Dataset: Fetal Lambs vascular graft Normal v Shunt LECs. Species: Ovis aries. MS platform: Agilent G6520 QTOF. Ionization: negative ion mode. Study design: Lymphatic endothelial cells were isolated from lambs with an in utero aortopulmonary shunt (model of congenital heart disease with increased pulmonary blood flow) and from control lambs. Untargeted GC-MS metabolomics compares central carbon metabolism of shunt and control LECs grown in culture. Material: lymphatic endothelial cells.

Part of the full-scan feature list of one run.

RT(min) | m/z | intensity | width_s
28.80 | 354.852 | 7.8e2 | 8
28.82 | 233.041 | 1.3e3 | 8
28.82 | 216.922 | 1.3e3 | 8
28.82 | 174.954 | 1.1e3 | 18
28.82 | 361.010 | 8.8e2 | 9
28.82 | 473.261 | 7.8e2 | 10
28.84 | 176.928 | 9.1e2 | 25
28.85 | 216.924 | 1.4e3 | 77
28.85 | 310.900 | 1.4e3 | 10
28.85 | 438.853 | 1.3e3 | 8
28.87 | 293.180 | 1.3e3 | 8
28.87 | 243.967 | 9.7e2 | 8
28.87 | 484.946 | 8.5e2 | 15
28.87 | 470.878 | 7.8e2 | 9
28.89 | 254.902 | 1.4e3 | 10
28.89 | 218.925 | 1.3e3 | 35
28.89 | 319.229 | 1.2e3 | 144
28.89 | 395.867 | 1.1e3 | 70
28.89 | 223.021 | 1.0e3 | 38
28.89 | 295.226 | 7.9e2 | 14
28.89 | 348.837 | 7.8e2 | 47
28.89 | 365.014 | 7.8e2 | 25
28.90 | 470.886 | 8.1e2 | 8
28.90 | 183.004 | 8.0e2 | 14
28.92 | 436.866 | 1.1e3 | 8
28.92 | 177.043 | 9.8e2 | 11
28.92 | 280.237 | 8.9e2 | 9
28.92 | 486.944 | 8.4e2 | 29
28.94 | 969.002 | 1.1e3 | 53
28.94 | 402.981 | 8.1e2 | 11
28.94 | 209.005 | 8.0e2 | 10
28.95 | 135.971 | 9.4e2 | 68
28.95 | 247.055 | 8.2e2 | 19
28.97 | 256.895 | 1.0e3 | 5
28.97 | 380.971 | 8.2e2 | 11
28.98 | 278.944 | 1.4e3 | 50
28.98 | 170.832 | 1.3e3 | 27
28.98 | 165.013 | 1.0e3 | 8
28.98 | 434.879 | 1.0e3 | 6
28.98 | 482.939 | 9.1e2 | 7
28.98 | 230.984 | 9.0e2 | 9
29.00 | 1040.027 | 1.5e3 | 5
29.00 | 168.835 | 1.0e3 | 25
29.00 | 354.849 | 8.7e2 | 81
29.00 | 277.201 | 8.0e2 | 11
29.02 | 194.936 | 1.5e3 | 10
29.02 | 468.891 | 8.0e2 | 24
29.05 | 456.832 | 1.5e3 | 56
29.05 | 171.101 | 1.0e3 | 26
29.05 | 233.921 | 8.8e2 | 13
29.07 | 434.872 | 1.0e3 | 8
29.07 | 203.007 | 9.1e2 | 12
29.07 | 486.935 | 8.3e2 | 19
29.08 | 339.200 | 1.3e3 | 52
29.08 | 241.216 | 9.7e2 | 11
29.08 | 274.880 | 9.0e2 | 21
29.08 | 330.982 | 7.9e2 | 9
29.10 | 994.037 | 1.0e3 | 10
29.10 | 908.056 | 1.0e3 | 8
29.10 | 473.851 | 9.2e2 | 13
29.12 | 196.883 | 1.1e3 | 10
29.12 | 433.294 | 9.3e2 | 15
29.12 | 272.883 | 9.0e2 | 37
29.12 | 867.006 | 7.9e2 | 82
29.13 | 177.042 | 1.0e3 | 4
29.13 | 253.023 | 9.0e2 | 18
29.13 | 137.039 | 8.6e2 | 11
29.15 | 181.004 | 8.2e2 | 17
29.15 | 365.019 | 7.9e2 | 14
29.15 | 210.934 | 7.7e2 | 11
29.17 | 476.845 | 1.1e3 | 20
29.17 | 295.229 | 9.6e2 | 33
29.17 | 288.912 | 8.0e2 | 30
29.18 | 310.901 | 1.2e3 | 68
29.18 | 222.024 | 8.7e2 | 11
29.18 | 250.016 | 8.5e2 | 8
29.18 | 432.897 | 8.0e2 | 8
29.20 | 412.831 | 1.6e3 | 17
29.20 | 286.911 | 1.5e3 | 22
29.20 | 402.975 | 9.7e2 | 34
29.20 | 434.880 | 8.9e2 | 7
29.20 | 122.968 | 8.5e2 | 41
29.22 | 269.245 | 7.9e2 | 20
29.23 | 352.853 | 1.5e3 | 23
29.23 | 408.861 | 1.5e3 | 35
29.23 | 1176.233 | 9.9e2 | 22
29.23 | 158.918 | 9.8e2 | 35
29.23 | 161.002 | 9.0e2 | 26
29.25 | 286.915 | 1.4e3 | 12
29.25 | 234.920 | 9.5e2 | 37
29.27 | 293.185 | 1.4e3 | 34
29.27 | 291.197 | 1.2e3 | 16
29.27 | 380.976 | 9.6e2 | 16
29.28 | 436.863 | 1.4e3 | 58
29.28 | 280.236 | 1.1e3 | 18
29.28 | 396.218 | 9.2e2 | 49
29.28 | 196.979 | 8.8e2 | 32
29.28 | 544.963 | 8.5e2 | 22
29.28 | 404.985 | 8.0e2 | 19
29.30 | 235.178 | 1.2e3 | 7
29.30 | 241.217 | 1.1e3 | 43
29.30 | 155.946 | 1.1e3 | 36
29.32 | 438.857 | 1.4e3 | 39
29.32 | 172.830 | 9.7e2 | 72
29.32 | 370.871 | 8.6e2 | 11
29.32 | 312.171 | 8.1e2 | 38
29.33 | 534.809 | 1.3e3 | 79
29.33 | 285.099 | 1.1e3 | 29
29.33 | 156.946 | 9.0e2 | 6
29.35 | 440.856 | 1.1e3 | 54
29.35 | 402.977 | 9.9e2 | 22
29.35 | 339.200 | 9.7e2 | 6
29.35 | 1176.241 | 9.0e2 | 17
29.35 | 218.925 | 8.4e2 | 7
29.35 | 181.004 | 8.0e2 | 24
29.37 | 398.864 | 1.0e3 | 17
29.38 | 284.267 | 1.5e3 | 155
29.38 | 173.957 | 1.4e3 | 46
29.38 | 235.182 | 1.2e3 | 27
29.40 | 165.008 | 9.2e2 | 6
29.40 | 335.898 | 8.5e2 | 30
29.40 | 250.020 | 7.9e2 | 6
29.40 | 1042.028 | 7.9e2 | 33
29.42 | 445.184 | 1.1e3 | 23
29.42 | 277.204 | 8.1e2 | 13
29.43 | 252.902 | 1.2e3 | 53
29.45 | 116.072 | 1.3e3 | 57
29.45 | 1008.029 | 1.1e3 | 73
29.45 | 247.055 | 1.1e3 | 8
29.45 | 280.235 | 9.8e2 | 5
29.47 | 121.034 | 1.6e3 | 38
29.48 | 201.111 | 1.2e3 | 36
29.48 | 209.003 | 8.5e2 | 33
29.50 | 280.980 | 1.2e3 | 13
29.50 | 337.898 | 9.1e2 | 27
29.52 | 177.040 | 1.4e3 | 31
29.52 | 222.027 | 1.1e3 | 10
29.52 | 398.860 | 1.0e3 | 27
29.52 | 247.051 | 7.9e2 | 9
29.53 | 274.878 | 8.0e2 | 31
29.53 | 182.964 | 7.8e2 | 65
29.55 | 297.152 | 1.1e3 | 100
29.55 | 136.872 | 8.2e2 | 29
29.57 | 286.912 | 1.5e3 | 49
29.57 | 223.022 | 1.2e3 | 82
29.57 | 288.909 | 8.6e2 | 37
29.58 | 395.863 | 1.1e3 | 12
29.60 | 293.187 | 1.4e3 | 8
29.60 | 406.865 | 1.2e3 | 61
29.62 | 208.070 | 1.4e3 | 95
29.62 | 339.198 | 9.5e2 | 14
29.62 | 424.839 | 7.9e2 | 30
29.63 | 305.217 | 1.5e3 | 85
29.63 | 256.897 | 1.2e3 | 44
29.63 | 137.031 | 7.8e2 | 8
29.65 | 218.926 | 1.0e3 | 12
29.65 | 406.860 | 8.4e2 | 19
29.67 | 216.924 | 1.6e3 | 81
29.67 | 352.854 | 1.5e3 | 39
29.67 | 439.114 | 1.3e3 | 17
29.67 | 201.114 | 1.2e3 | 22
29.67 | 438.863 | 1.1e3 | 12
29.67 | 498.875 | 7.9e2 | 21
29.68 | 293.182 | 1.5e3 | 37
29.68 | 210.930 | 9.0e2 | 48
29.68 | 855.977 | 9.0e2 | 109
29.68 | 380.974 | 8.6e2 | 18
29.70 | 482.944 | 8.3e2 | 26
29.72 | 222.024 | 9.6e2 | 9
29.72 | 396.215 | 8.1e2 | 11
29.75 | 218.922 | 1.1e3 | 30
29.75 | 156.946 | 1.1e3 | 30
29.75 | 414.839 | 1.1e3 | 13
29.75 | 434.885 | 9.3e2 | 8
29.75 | 969.006 | 8.6e2 | 5
29.75 | 443.254 | 7.8e2 | 26
29.77 | 280.236 | 1.1e3 | 38
29.77 | 330.980 | 1.0e3 | 30
29.78 | 342.959 | 1.2e3 | 17
29.78 | 222.028 | 1.0e3 | 30
29.78 | 476.841 | 8.6e2 | 4
29.78 | 867.002 | 8.3e2 | 39
29.78 | 161.005 | 8.0e2 | 17
29.80 | 276.946 | 1.5e3 | 84
29.80 | 168.835 | 9.0e2 | 52
29.80 | 253.024 | 8.6e2 | 13
29.82 | 278.942 | 1.3e3 | 6
29.83 | 116.072 | 1.1e3 | 52
29.83 | 285.103 | 9.2e2 | 10
29.83 | 181.005 | 8.6e2 | 26
29.85 | 196.878 | 1.4e3 | 15
29.85 | 174.952 | 1.2e3 | 4
29.85 | 339.199 | 9.0e2 | 10
29.85 | 470.887 | 8.4e2 | 21
29.87 | 247.054 | 8.7e2 | 12
29.87 | 241.971 | 7.8e2 | 21
29.88 | 249.150 | 8.6e2 | 7
29.88 | 440.857 | 7.9e2 | 13
29.90 | 267.147 | 8.7e2 | 26
29.90 | 398.855 | 8.5e2 | 14
